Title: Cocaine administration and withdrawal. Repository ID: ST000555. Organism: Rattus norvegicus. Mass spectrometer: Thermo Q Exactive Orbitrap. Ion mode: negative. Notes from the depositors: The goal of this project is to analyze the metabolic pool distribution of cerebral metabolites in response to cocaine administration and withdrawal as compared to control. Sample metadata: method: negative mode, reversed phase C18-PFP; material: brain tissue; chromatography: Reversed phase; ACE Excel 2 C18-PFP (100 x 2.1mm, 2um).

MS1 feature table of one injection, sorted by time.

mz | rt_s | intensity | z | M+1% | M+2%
329.1 | 116 | 1.2e4 | 1 | 29 | -
683.1 | 116 | 1.2e4 | 1 | 55 | 21
940.2 | 116 | 1.0e4 | - | - | -
516.3 | 116 | 9.8e3 | - | - | -
351.2 | 116 | 9.1e3 | - | - | -
322.2 | 116 | 8.3e3 | - | - | -
328.3 | 116 | 8.1e3 | - | - | -
536.2 | 116 | 7.9e3 | 1 | 43 | -
300.2 | 116 | 7.4e3 | - | - | -
842.3 | 116 | 6.4e3 | - | - | -
563.1 | 116 | 6.2e3 | - | - | -
259.2 | 116 | 6.0e3 | - | - | -
348.2 | 116 | 5.7e3 | - | - | -
326.1 | 116 | 5.6e3 | - | - | -
147.1 | 116 | 5.5e3 | - | - | -
293.2 | 116 | 2.1e4 | - | - | -
355.1 | 116 | 1.4e4 | - | - | -
438.3 | 116 | 1.3e4 | - | - | -
335.2 | 116 | 8.9e3 | 1 | 29 | -
721.2 | 116 | 6.3e3 | 1 | 52 | -
194.1 | 116 | 6.2e3 | - | - | -
517.4 | 116 | 6.2e3 | - | - | -
261.2 | 116 | 6.0e3 | - | - | -
459.2 | 116 | 7.2e3 | 1 | 49 | -
409.2 | 116 | 6.1e3 | - | - | -
434.1 | 117 | 2.4e4 | 1 | 16 | -
439.5 | 117 | 1.4e4 | - | - | -
675.4 | 117 | 1.0e4 | 1 | 56 | -
387.1 | 117 | 2.3e4 | 1 | 30 | -
467.2 | 117 | 1.5e4 | 1 | 35 | -
440.0 | 117 | 1.4e4 | - | - | -
632.1 | 117 | 1.0e4 | 1 | 28 | -
402.1 | 117 | 7.2e3 | 1 | 28 | -
320.1 | 118 | 8.2e3 | - | - | -
609.2 | 118 | 6.1e3 | - | - | -
244.1 | 118 | 5.7e3 | - | - | -
361.1 | 118 | 2.0e4 | 1 | 19 | -
134.0 | 118 | 1.7e4 | - | - | -
653.1 | 118 | 9.7e3 | - | - | -
533.2 | 118 | 7.3e3 | - | - | -
